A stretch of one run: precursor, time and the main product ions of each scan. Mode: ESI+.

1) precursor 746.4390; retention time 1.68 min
70.0682 <38>
84.0485 <45>
86.0997 <20>
102.0591 <30>
115.0913 <100>
119.0535 <10>
136.0802 <88>
137.0839 <9>
141.1067 <20>
198.1302 <8>
202.0968 <14>
203.1150 <8>
208.1187 <10>
226.1266 <70>
227.1266 <9>
231.1056 <11>
247.1182 <9>
249.1684 <28>
260.1416 <9>
265.1253 <8>
278.1504 <7>
282.2846 <24>
326.1587 <8>
620.3303 <10>
621.3303 <8>
652.3237 <8>
689.4617 <8>
690.4646 <9>

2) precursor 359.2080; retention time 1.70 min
103.0586 <5>
109.0809 <6>
123.0966 <2>
131.0536 <5>
153.0701 <8>
154.0767 <3>
165.1451 <5>
194.0726 <2>
199.1270 <4>
211.1500 <100>
212.0847 <2>
212.1544 <9>
245.1347 <29>
246.1366 <3>
268.1470 <4>
313.1990 <5>
359.2044 <88>

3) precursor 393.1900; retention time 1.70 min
77.0423 <6>
79.0580 <10>
91.0597 <2>
95.0620 <3>
97.0802 <41>
98.0828 <2>
103.0586 <73>
104.0613 <5>
107.0537 <23>
109.0807 <13>
110.0872 <7>
121.0703 <2>
125.0751 <3>
131.0536 <16>
136.0673 <2>
147.0492 <4>
153.0711 <8>
154.0765 <4>
155.0875 <3>
199.1297 <7>
245.1356 <100>
246.1381 <10>
247.1366 <2>
302.1363 <5>
393.1917 <71>

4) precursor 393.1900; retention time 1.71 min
77.0425 <5>
79.0582 <11>
95.0646 <5>
97.0804 <46>
103.0583 <65>
104.0613 <4>
105.0740 <3>
107.0536 <20>
109.0800 <11>
110.0866 <5>
125.0752 <2>
131.0543 <14>
147.0490 <3>
153.0709 <9>
154.0773 <5>
199.1301 <6>
245.1359 <100>
246.1390 <16>
258.1446 <2>
302.1349 <3>
393.1912 <61>

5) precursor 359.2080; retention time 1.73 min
77.0417 <5>
79.0577 <9>
95.0641 <4>
97.0801 <66>
98.0836 <4>
103.0582 <51>
105.0739 <3>
107.0538 <15>
109.0797 <13>
110.0867 <5>
123.0965 <4>
131.0536 <8>
153.0714 <9>
154.0797 <3>
165.1441 <5>
194.0748 <3>
197.1133 <3>
199.1288 <5>
211.1507 <100>
212.1544 <11>
245.1362 <25>
246.1394 <4>
257.1367 <2>
268.1495 <2>
313.1985 <3>
359.2058 <89>

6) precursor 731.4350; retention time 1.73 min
70.0686 <30>
84.0483 <30>
86.1011 <13>
91.0575 <8>
102.0584 <46>
115.0915 <100>
119.0540 <12>
129.0724 <7>
136.0809 <96>
137.0868 <9>
188.1141 <7>
198.1323 <19>
203.1109 <13>
226.1262 <55>
227.1276 <10>
231.1072 <11>
233.1390 <7>
246.1259 <11>
247.1119 <14>
249.1666 <20>
260.1452 <8>
264.1360 <17>
278.1585 <6>
298.1673 <7>
389.1863 <15>
412.2339 <9>
523.2708 <11>
620.3190 <9>

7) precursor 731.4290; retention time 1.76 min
70.0690 <36>
84.0485 <23>
86.1009 <17>
91.0585 <14>
101.0760 <7>
102.0584 <39>
115.0913 <83>
119.0543 <6>
136.0800 <100>
137.0823 <11>
141.1059 <6>
181.1049 <5>
198.1288 <8>
203.1103 <11>
226.1263 <44>
231.1028 <10>
233.1357 <6>
243.1181 <7>
246.1311 <10>
247.1166 <15>
249.1667 <16>
260.1387 <7>
389.1928 <10>
390.2039 <6>
412.2315 <5>
523.2651 <6>
621.3251 <5>
659.4461 <6>

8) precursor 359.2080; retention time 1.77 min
77.0418 <8>
79.0591 <13>
91.0559 <3>
95.0636 <6>
97.0800 <67>
98.0834 <3>
103.0584 <54>
104.0595 <4>
105.0729 <4>
107.0535 <13>
109.0795 <18>
110.0871 <4>
123.0965 <4>
125.0789 <2>
131.0546 <8>
153.0725 <9>
154.0791 <2>
165.1423 <5>
167.0881 <2>
199.1283 <6>
211.1515 <100>
212.0859 <2>
212.1543 <9>
245.1356 <29>
257.1296 <3>
268.1529 <4>
313.1967 <5>
359.2061 <93>

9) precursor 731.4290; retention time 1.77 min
70.0690 <24>
84.0475 <35>
86.1007 <23>
91.0579 <8>
101.0756 <6>
102.0588 <30>
115.0906 <100>
116.0947 <8>
119.0528 <9>
136.0806 <83>
137.0833 <8>
141.1087 <9>
169.1043 <7>
198.1292 <6>
209.0992 <5>
226.1257 <51>
231.1040 <10>
246.1342 <10>
247.1154 <12>
249.1679 <19>
260.1502 <9>
278.1582 <5>
382.3021 <6>
389.1902 <9>
523.2560 <5>
579.2964 <5>
620.3223 <12>
659.4498 <11>

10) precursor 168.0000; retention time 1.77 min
55.9419 <4>
65.0429 <7>
72.9388 <3>
77.0413 <27>
78.0471 <5>
80.0523 <5>
81.9902 <3>
89.0449 <5>
90.0382 <4>
91.0450 <6>
92.0529 <9>
94.0784 <3>
108.0087 <17>
109.0150 <50>
109.0687 <4>
110.0195 <8>
115.0590 <18>
124.0243 <24>
124.0381 <4>
126.0553 <5>
128.0656 <12>
134.0135 <5>
135.0192 <100>
136.0235 <48>
137.0144 <10>
138.0244 <4>
150.0590 <3>
167.9971 <15>

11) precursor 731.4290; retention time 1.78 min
70.0680 <27>
84.0489 <36>
86.0999 <20>
91.0588 <8>
102.0586 <40>
115.0910 <100>
119.0532 <7>
136.0802 <88>
141.1084 <9>
181.1028 <9>
198.1284 <11>
203.1102 <10>
208.1135 <7>
226.1260 <44>
227.1300 <6>
231.1053 <12>
233.1396 <5>
243.1200 <8>
247.1154 <17>
249.1680 <20>
260.1510 <6>
264.1414 <8>
265.1267 <5>
389.1884 <9>
620.3212 <14>
621.3264 <6>
641.4445 <5>
659.4529 <7>

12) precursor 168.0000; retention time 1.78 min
77.0427 <16>
80.0535 <15>
80.9757 <4>
81.0485 <6>
91.0481 <10>
92.0535 <10>
96.9655 <4>
108.0077 <14>
108.0818 <5>
109.0162 <27>
110.0197 <8>
115.0578 <8>
121.0837 <4>
122.0930 <4>
124.0291 <23>
126.0563 <5>
127.0587 <12>
134.0091 <7>
135.0181 <100>
136.0264 <36>
137.0158 <14>
137.0341 <4>
138.0213 <6>
152.0684 <7>
154.0860 <4>
156.8501 <4>
166.0735 <4>
167.9996 <27>

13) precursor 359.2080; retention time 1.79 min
77.0419 <7>
79.0584 <13>
91.0583 <3>
95.0662 <3>
97.0798 <58>
98.0800 <3>
103.0582 <56>
104.0605 <3>
105.0739 <4>
107.0544 <16>
109.0811 <15>
110.0882 <6>
123.0972 <3>
131.0541 <10>
153.0726 <13>
165.1438 <8>
194.0724 <6>
197.1126 <2>
199.1283 <3>
211.1510 <100>
212.0853 <3>
212.1537 <11>
224.1526 <4>
245.1358 <24>
246.1394 <3>
271.1541 <3>
313.2004 <4>
359.2058 <80>

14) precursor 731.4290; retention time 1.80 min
70.0692 <32>
84.0485 <27>
86.0997 <28>
91.0585 <12>
102.0593 <33>
115.0910 <100>
119.0535 <9>
136.0810 <89>
137.0829 <6>
141.1073 <8>
192.1079 <10>
198.1316 <11>
201.0939 <7>
202.0938 <7>
203.1082 <15>
226.1254 <58>
231.1064 <15>
247.1194 <16>
249.1670 <16>
250.1649 <7>
264.1461 <8>
278.1573 <7>
344.1690 <7>
382.3067 <7>
389.1915 <14>
620.3229 <11>
659.4473 <9>
660.4570 <6>

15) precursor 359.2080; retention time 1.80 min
77.0442 <5>
79.0578 <17>
95.0663 <9>
97.0796 <74>
98.0842 <4>
103.0584 <53>
104.0618 <6>
105.0752 <4>
107.0532 <21>
109.0812 <18>
109.1287 <2>
110.0874 <6>
120.0851 <3>
123.0947 <6>
125.0758 <3>
131.0549 <9>
135.0591 <4>
143.0870 <3>
153.0698 <13>
194.0735 <5>
199.1294 <5>
200.1302 <2>
211.1500 <94>
212.1564 <8>
245.1365 <26>
246.1368 <4>
313.1916 <4>
359.2072 <100>

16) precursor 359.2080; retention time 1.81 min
77.0423 <8>
79.0583 <12>
95.0613 <3>
97.0808 <53>
98.0830 <3>
103.0590 <61>
104.0589 <3>
105.0764 <4>
107.0512 <17>
109.0802 <11>
110.0907 <10>
123.0964 <5>
131.0540 <9>
153.0719 <9>
154.0746 <4>
165.1455 <3>
167.0873 <4>
168.0940 <3>
197.1139 <3>
199.1244 <6>
211.1511 <100>
212.0839 <3>
212.1534 <18>
223.1496 <3>
245.1364 <21>
246.1343 <2>
268.1495 <3>
359.2050 <74>

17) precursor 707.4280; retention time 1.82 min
70.0679 <41>
84.0469 <46>
86.1002 <56>
101.0733 <8>
102.0601 <46>
115.0916 <99>
136.0843 <13>
141.1084 <12>
181.1028 <9>
196.1507 <11>
197.1359 <12>
199.1861 <9>
203.1133 <9>
214.1618 <14>
226.1261 <100>
227.1309 <15>
231.1082 <18>
237.2288 <10>
249.1682 <18>
250.1699 <8>
254.2551 <12>
260.1444 <12>
294.1938 <7>
339.2052 <12>
384.2865 <14>
570.3303 <11>
661.4423 <7>
662.4323 <9>

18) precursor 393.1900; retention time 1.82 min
77.0417 <7>
79.0581 <11>
91.0577 <2>
95.0637 <5>
97.0803 <45>
98.0817 <2>
103.0583 <67>
104.0625 <5>
105.0742 <3>
107.0530 <19>
109.0800 <9>
110.0868 <6>
131.0542 <15>
147.0469 <3>
153.0704 <10>
154.0782 <4>
155.0861 <3>
199.1280 <8>
245.1353 <100>
246.1372 <12>
302.1385 <4>
393.1908 <63>

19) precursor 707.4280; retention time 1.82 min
70.0679 <24>
84.0468 <62>
86.1004 <52>
102.0596 <53>
115.0910 <100>
136.0798 <9>
141.1082 <13>
181.1021 <11>
197.1330 <14>
198.1281 <14>
214.1597 <7>
224.1400 <10>
226.1272 <70>
227.1264 <14>
231.1062 <15>
237.2301 <11>
243.1164 <11>
249.1681 <12>
254.2559 <18>
260.1431 <11>
294.1911 <8>
302.1428 <12>
338.2768 <9>
356.2903 <10>
371.1811 <7>
561.2752 <9>
570.3440 <9>
661.4354 <19>

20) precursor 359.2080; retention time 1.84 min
77.0432 <10>
79.0575 <11>
95.0654 <4>
97.0796 <61>
98.0843 <4>
103.0582 <46>
104.0588 <4>
105.0718 <7>
107.0532 <28>
109.0791 <14>
110.0861 <7>
125.0796 <4>
131.0555 <9>
153.0701 <13>
154.0797 <3>
165.1456 <5>
167.0866 <6>
194.0724 <4>
197.1125 <5>
199.1278 <10>
211.1513 <100>
212.1553 <10>
223.1523 <4>
245.1365 <26>
246.1383 <4>
262.0412 <3>
271.1534 <3>
359.2048 <87>

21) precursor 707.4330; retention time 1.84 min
70.0691 <39>
84.0473 <32>
86.1002 <48>
102.0595 <33>
115.0914 <100>
136.0780 <16>
141.1099 <16>
169.1045 <7>
196.1525 <12>
197.1376 <17>
198.1287 <7>
203.1123 <7>
226.1254 <49>
249.1666 <7>
254.2548 <21>
260.1477 <9>
339.2155 <10>
350.2143 <9>
356.2862 <12>
384.2785 <9>
474.2930 <8>
489.2592 <10>
521.2977 <8>
570.3466 <11>
579.2985 <6>
599.3671 <7>
643.4115 <13>
661.4244 <8>

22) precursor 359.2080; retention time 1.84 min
73.0368 <4>
77.0416 <4>
79.0586 <9>
97.0805 <62>
98.0827 <5>
103.0589 <59>
104.0611 <5>
105.0732 <6>
107.0528 <19>
109.0800 <9>
110.0852 <3>
123.0889 <3>
131.0545 <17>
136.0650 <3>
153.0699 <12>
154.0771 <3>
165.1433 <7>
167.0831 <3>
179.0833 <3>
211.1519 <100>
212.1574 <11>
223.1431 <3>
223.1575 <6>
245.1373 <26>
257.1352 <4>
268.1564 <3>
313.1965 <4>
359.2071 <90>

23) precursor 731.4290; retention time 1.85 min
115.0912 <38>
119.0529 <7>
136.0804 <100>
141.1073 <10>
198.1296 <12>
202.0924 <10>
203.1076 <10>
209.0970 <11>
226.1248 <75>
231.1021 <15>
237.1308 <7>
243.1219 <8>
246.1303 <9>
247.1161 <16>
249.1679 <30>
260.1473 <10>
264.1418 <7>
278.1563 <9>
302.1398 <7>
344.1711 <11>
382.3034 <10>
389.1929 <19>
523.2673 <11>
620.3200 <11>
621.3200 <7>
641.4355 <9>
659.4479 <22>
660.4558 <7>

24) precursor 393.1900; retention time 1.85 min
77.0416 <3>
79.0584 <18>
93.0704 <3>
95.0659 <3>
97.0801 <52>
98.0835 <2>
103.0581 <65>
104.0610 <4>
105.0735 <6>
107.0535 <28>
109.0802 <10>
110.0875 <10>
121.0699 <2>
125.0744 <3>
131.0534 <15>
147.0474 <4>
148.0577 <3>
153.0704 <14>
154.0783 <4>
155.0854 <3>
197.1124 <2>
199.1297 <6>
245.1360 <100>
246.1394 <14>
258.1453 <3>
302.1349 <4>
393.1913 <71>

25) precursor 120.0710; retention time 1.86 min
51.0268 <6>
65.0399 <6>
77.0445 <100>
79.0419 <8>
80.0553 <6>
90.0546 <10>
91.0547 <20>
91.0628 <11>
91.0807 <12>
92.0542 <5>
93.0576 <8>
94.0639 <6>
101.0381 <6>
103.0599 <31>
104.0589 <6>
117.0586 <6>
118.0681 <10>
118.1152 <6>

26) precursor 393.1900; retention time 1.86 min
77.0419 <4>
79.0573 <10>
93.0720 <3>
95.0664 <6>
97.0802 <46>
98.0806 <2>
103.0581 <62>
104.0632 <6>
105.0751 <4>
107.0538 <20>
109.0804 <10>
110.0859 <4>
131.0535 <15>
147.0502 <4>
153.0708 <13>
154.0792 <3>
199.1288 <5>
245.1363 <100>
246.1389 <10>
302.1376 <3>
393.1923 <69>

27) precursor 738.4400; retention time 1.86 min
70.0684 <43>
84.0489 <34>
86.1009 <23>
91.0591 <23>
101.0762 <11>
102.0599 <47>
115.0909 <100>
136.0797 <79>
137.0819 <11>
169.1417 <25>
198.1316 <27>
202.0935 <8>
203.1081 <17>
226.1263 <50>
227.1235 <22>
231.1093 <10>
247.1181 <7>
249.1657 <30>
274.1268 <12>
275.1205 <8>
282.1653 <8>
326.1678 <12>
330.1739 <8>
360.2039 <8>
389.1967 <15>
537.2877 <7>
621.3141 <10>
709.3553 <10>

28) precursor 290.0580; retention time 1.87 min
89.0429 <4>
132.0476 <3>
133.0166 <16>
154.0692 <4>
160.0278 <9>
161.0110 <17>
172.0278 <3>
182.0640 <11>
183.0718 <5>
188.0228 <100>
189.0263 <9>
190.0164 <4>
198.0432 <12>
199.0476 <3>
201.0346 <3>
216.0188 <95>
216.0536 <16>
217.0198 <10>
217.0570 <2>
218.0153 <4>
244.0495 <10>

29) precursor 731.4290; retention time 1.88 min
70.0690 <46>
84.0487 <33>
86.0994 <19>
101.0761 <11>
102.0583 <35>
115.0903 <100>
116.0939 <6>
119.0542 <10>
136.0800 <99>
137.0824 <10>
141.1069 <8>
198.1315 <14>
203.1130 <7>
226.1269 <59>
227.1302 <11>
231.1065 <11>
233.1398 <6>
237.1428 <7>
243.1187 <7>
247.1146 <13>
249.1647 <37>
260.1461 <11>
299.1679 <6>
389.1890 <6>
412.2336 <9>
543.2512 <6>
620.3252 <9>
659.4600 <17>

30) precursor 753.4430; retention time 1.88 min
70.0690 <28>
84.0492 <25>
86.0989 <18>
91.0570 <7>
102.0586 <32>
115.0915 <100>
136.0806 <90>
137.0830 <11>
155.1231 <8>
199.1138 <9>
203.1076 <10>
226.1254 <75>
227.1275 <9>
231.1058 <11>
246.1312 <10>
247.1136 <12>
249.1676 <23>
260.1466 <7>
265.2572 <7>
278.1617 <7>
282.2848 <8>
292.1385 <7>
389.1875 <14>
523.2592 <12>
530.2646 <7>
620.3207 <10>
671.4481 <8>
689.4722 <7>

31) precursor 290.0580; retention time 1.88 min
89.0415 <7>
91.0569 <3>
115.0530 <2>
127.0603 <3>
128.0594 <2>
132.0469 <5>
133.0150 <16>
134.0178 <3>
144.0843 <3>
154.0694 <5>
160.0273 <6>
161.0112 <24>
172.0304 <2>
173.0356 <2>
182.0665 <10>
183.0730 <6>
188.0231 <100>
188.0589 <5>
189.0258 <6>
191.0173 <3>
198.0453 <20>
199.0488 <2>
201.0325 <3>
216.0190 <93>
216.0554 <16>
217.0223 <9>
218.0164 <2>
244.0513 <14>

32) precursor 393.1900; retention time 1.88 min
77.0427 <6>
79.0584 <13>
95.0647 <6>
97.0801 <32>
98.0812 <3>
103.0580 <70>
104.0645 <6>
105.0746 <5>
107.0539 <25>
108.0596 <2>
109.0809 <13>
110.0887 <3>
125.0775 <2>
131.0543 <13>
153.0721 <7>
154.0737 <4>
199.1264 <4>
245.1354 <100>
246.1397 <11>
258.1415 <3>
302.1353 <4>
347.1879 <5>
393.1901 <58>

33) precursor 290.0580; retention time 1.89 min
89.0417 <9>
91.0588 <5>
115.0604 <5>
116.0501 <8>
117.0749 <4>
128.0623 <3>
130.0717 <3>
131.0314 <3>
132.0487 <7>
133.0154 <8>
134.0201 <4>
145.0174 <3>
160.0258 <4>
161.0116 <21>
170.0638 <4>
172.0289 <4>
182.0645 <16>
183.0734 <4>
188.0217 <100>
189.0260 <12>
190.0223 <4>
198.0450 <15>
201.0295 <7>
216.0183 <95>
216.0552 <15>
217.0234 <10>
218.0095 <4>
244.0515 <15>

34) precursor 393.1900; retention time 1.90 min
77.0435 <7>
79.0597 <17>
91.0579 <3>
95.0633 <3>
97.0794 <47>
103.0582 <65>
104.0628 <4>
105.0740 <3>
107.0539 <13>
109.0821 <13>
110.0857 <5>
121.0695 <3>
131.0549 <22>
136.0661 <2>
147.0513 <4>
149.0610 <2>
153.0729 <11>
154.0806 <3>
155.0834 <4>
172.0843 <2>
199.1303 <8>
245.1358 <100>
246.1392 <16>
247.1390 <2>
302.1367 <4>
305.0898 <2>
347.1851 <2>
393.1913 <58>

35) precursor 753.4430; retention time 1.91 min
70.0689 <44>
84.0493 <51>
86.0990 <14>
102.0598 <38>
115.0907 <100>
136.0802 <75>
141.1065 <8>
169.1006 <8>
181.1039 <7>
198.1330 <17>
202.0930 <8>
203.1071 <15>
226.1266 <69>
227.1273 <8>
231.1031 <14>
241.0900 <7>
247.1163 <17>
249.1716 <15>
264.1338 <7>
278.1587 <9>
282.2866 <14>
296.3084 <7>
319.1805 <10>
361.2010 <9>
389.1914 <19>
431.1752 <8>
620.3156 <13>
689.4706 <13>

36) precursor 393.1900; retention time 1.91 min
77.0409 <6>
79.0579 <8>
91.0585 <3>
93.0749 <4>
95.0658 <3>
97.0808 <38>
98.0863 <4>
103.0591 <58>
104.0618 <4>
105.0736 <4>
107.0528 <18>
109.0813 <9>
110.0874 <6>
121.0677 <3>
125.0787 <3>
131.0558 <13>
147.0499 <6>
148.0569 <3>
153.0704 <8>
155.0862 <3>
199.1361 <6>
207.9860 <3>
245.1356 <100>
246.1398 <9>
246.1566 <3>
257.1354 <3>
301.1738 <4>
393.1910 <73>

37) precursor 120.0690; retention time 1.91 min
77.0418 <100>
78.0378 <7>
78.0485 <4>
80.0536 <4>
91.0602 <36>
92.0500 <5>
93.0699 <5>
95.0541 <6>
103.0575 <57>
104.0599 <4>
118.0707 <4>

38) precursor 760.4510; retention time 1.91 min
70.0674 <25>
84.0478 <41>
86.0994 <20>
102.0591 <41>
115.0915 <97>
116.0968 <9>
136.0807 <93>
137.0858 <16>
169.1398 <21>
198.1302 <13>
203.1018 <8>
204.1482 <7>
209.1003 <8>
226.1244 <100>
231.1044 <14>
232.1360 <8>
246.1304 <14>
247.1138 <25>
249.1649 <37>
260.1508 <7>
269.1161 <11>
282.2894 <20>
326.1557 <7>
344.1679 <9>
376.1635 <11>
389.1935 <25>
620.3177 <10>
647.3279 <8>

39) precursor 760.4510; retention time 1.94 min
70.0683 <48>
84.0485 <36>
86.1010 <16>
91.0589 <13>
101.0744 <7>
102.0590 <40>
115.0910 <100>
124.1155 <8>
136.0806 <86>
137.0848 <8>
169.1392 <13>
198.1316 <15>
203.1083 <16>
209.0990 <10>
226.1257 <97>
231.1038 <17>
247.1165 <19>
249.1666 <26>
260.1468 <10>
264.1411 <11>
282.2869 <21>
344.1671 <6>
389.1887 <22>
412.2363 <8>
523.2721 <8>
620.3174 <12>
621.3271 <7>
689.4560 <8>

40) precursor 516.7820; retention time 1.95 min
83.0907 <8>
84.0489 <14>
91.0575 <17>
107.0518 <11>
119.0542 <12>
125.0753 <6>
126.0589 <11>
136.0803 <100>
143.0870 <7>
146.0679 <10>
149.0365 <6>
153.0716 <9>
168.0814 <9>
171.0826 <8>
172.1171 <7>
188.0770 <10>
189.0903 <8>
191.0901 <8>
199.0794 <11>
206.1011 <7>
212.2434 <63>
213.2467 <10>
233.0963 <14>
240.1065 <6>
260.1119 <10>
261.0967 <6>
275.1093 <7>
321.3430 <6>

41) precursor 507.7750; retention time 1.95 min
79.0610 <13>
83.0892 <12>
84.0507 <14>
91.0596 <31>
98.0659 <19>
105.0762 <19>
107.0496 <50>
118.0693 <26>
119.0524 <44>
134.1035 <16>
136.0816 <84>
139.0546 <21>
145.0697 <19>
146.0660 <22>
150.1023 <12>
184.1131 <11>
198.2309 <18>
199.1003 <13>
212.2445 <100>
213.1117 <25>
225.1376 <18>
254.1427 <18>
267.0826 <12>
292.1032 <11>
314.0970 <12>
362.1856 <12>
434.3578 <14>
505.1391 <18>

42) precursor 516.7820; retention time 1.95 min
81.0727 <7>
85.0453 <13>
87.0610 <11>
91.0557 <17>
102.0609 <16>
107.0531 <12>
108.0516 <6>
119.0546 <11>
122.0322 <7>
125.0755 <11>
129.0716 <9>
135.0499 <12>
136.0818 <100>
139.0577 <7>
146.0672 <8>
153.0701 <9>
171.0818 <8>
188.0777 <9>
198.0637 <6>
198.2304 <14>
199.0764 <7>
212.2447 <80>
233.0990 <11>
254.2556 <7>
261.0966 <16>
268.1021 <12>
295.2838 <7>
316.1476 <11>

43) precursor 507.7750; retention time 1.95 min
74.0662 <11>
84.0446 <22>
91.0574 <10>
95.0937 <11>
97.0407 <12>
99.0607 <20>
107.0519 <20>
109.0657 <11>
119.0527 <14>
126.0612 <10>
130.0731 <9>
135.0607 <11>
136.0805 <100>
155.0508 <10>
166.0572 <10>
167.0802 <11>
179.0500 <10>
202.0935 <12>
205.0678 <10>
209.0488 <10>
212.2438 <65>
213.2472 <16>
223.1035 <12>
260.0980 <12>
266.0945 <12>
291.2496 <16>
316.0949 <12>
347.1638 <10>

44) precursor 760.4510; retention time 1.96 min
70.0688 <39>
84.0491 <36>
86.1009 <15>
91.0597 <7>
101.0734 <7>
102.0594 <44>
115.0909 <100>
116.0943 <7>
119.0524 <6>
136.0810 <83>
169.1400 <8>
181.1027 <7>
198.1302 <15>
203.1080 <16>
226.1256 <82>
227.1285 <10>
231.1071 <12>
247.1168 <14>
249.1668 <27>
265.2605 <6>
282.2864 <21>
389.1917 <16>
412.2329 <9>
412.3165 <6>
523.2718 <11>
620.3254 <17>
621.3241 <6>
689.4680 <9>

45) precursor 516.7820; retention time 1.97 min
70.0330 <7>
84.0484 <11>
87.0596 <6>
91.0592 <16>
95.0891 <10>
102.0608 <8>
107.0533 <6>
111.0577 <9>
116.0775 <6>
119.0547 <19>
126.0701 <6>
129.0729 <10>
136.0807 <100>
139.0578 <6>
147.0492 <12>
154.0547 <6>
171.0821 <12>
184.0797 <6>
198.2296 <13>
199.0791 <7>
202.0880 <8>
212.2440 <65>
213.2470 <12>
217.0909 <9>
220.2168 <7>
222.0900 <6>
233.1005 <9>
250.1284 <6>

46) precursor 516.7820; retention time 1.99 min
84.0476 <20>
87.0576 <8>
91.0599 <12>
98.0288 <7>
107.0528 <20>
107.0898 <12>
109.1042 <11>
116.0638 <8>
116.0787 <13>
119.0625 <7>
124.0402 <7>
125.0764 <7>
126.0600 <6>
130.0543 <7>
135.0468 <9>
136.0438 <8>
136.0813 <100>
137.0399 <7>
149.0356 <9>
198.2282 <46>
199.0623 <6>
212.0782 <7>
212.2464 <32>
233.0908 <6>
240.1032 <6>
245.0676 <10>
261.1401 <7>
308.1125 <9>

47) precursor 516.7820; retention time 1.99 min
70.0330 <26>
79.0574 <13>
84.0478 <30>
87.0582 <16>
91.0617 <38>
95.0881 <19>
101.0744 <12>
102.0611 <19>
107.0516 <14>
116.0802 <15>
119.0543 <29>
130.0542 <15>
135.0443 <21>
136.0808 <100>
146.0628 <26>
154.0551 <18>
168.0358 <12>
181.0693 <18>
188.0799 <18>
198.2273 <48>
205.1011 <13>
212.2430 <41>
215.0882 <16>
217.0838 <23>
240.1031 <15>
278.9371 <21>
281.2635 <16>
304.1346 <12>

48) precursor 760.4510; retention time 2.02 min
70.0685 <39>
84.0492 <43>
86.0998 <13>
91.0595 <10>
102.0594 <42>
115.0913 <100>
136.0809 <67>
169.1410 <10>
198.1318 <20>
226.1260 <54>
231.1065 <9>
243.1155 <7>
246.1342 <10>
247.1186 <18>
249.1682 <26>
260.1470 <16>
264.1416 <14>
265.2634 <8>
274.1323 <7>
282.2857 <23>
346.2144 <7>
389.1706 <12>
389.1891 <13>
389.2034 <9>
412.3176 <9>
523.2706 <16>
620.3240 <18>
689.4555 <10>

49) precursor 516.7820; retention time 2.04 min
70.0675 <7>
83.0883 <14>
84.0476 <18>
85.0425 <10>
91.0591 <17>
98.0639 <17>
102.0581 <9>
107.0537 <19>
115.0546 <10>
119.0545 <20>
125.0780 <8>
126.0602 <10>
129.0701 <10>
136.0448 <8>
136.0813 <100>
137.0871 <11>
155.0561 <8>
171.0829 <8>
188.0779 <19>
198.2248 <12>
199.0813 <7>
205.1038 <8>
212.2428 <72>
213.2451 <19>
250.0909 <8>
275.1041 <8>
330.1039 <10>
457.7924 <8>

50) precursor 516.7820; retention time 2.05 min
84.0466 <26>
87.0591 <10>
91.0581 <25>
119.0537 <21>
125.0757 <15>
126.0560 <15>
135.0492 <10>
136.0804 <100>
137.0830 <16>
139.0580 <10>
143.0881 <8>
146.0669 <12>
147.0502 <17>
167.0488 <9>
171.0798 <12>
185.0994 <8>
188.0761 <24>
189.0981 <8>
198.2274 <13>
199.0761 <13>
212.2395 <88>
213.2491 <14>
233.1011 <18>
238.2590 <12>
261.1015 <9>
275.1044 <11>
298.1610 <9>
449.1534 <8>

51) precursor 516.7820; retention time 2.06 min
84.0499 <20>
91.0583 <24>
107.0548 <11>
116.0730 <7>
119.0524 <14>
125.0770 <8>
129.0426 <15>
129.0641 <16>
130.0603 <8>
131.0778 <7>
136.0798 <100>
143.0833 <6>
153.0710 <9>
154.0645 <6>
160.0816 <7>
171.0830 <11>
178.0641 <6>
181.0666 <6>
188.0769 <14>
198.2272 <8>
212.2452 <46>
213.2474 <11>
217.0831 <7>
223.0707 <16>
295.2900 <7>
302.1245 <10>
330.1127 <9>
337.2969 <8>
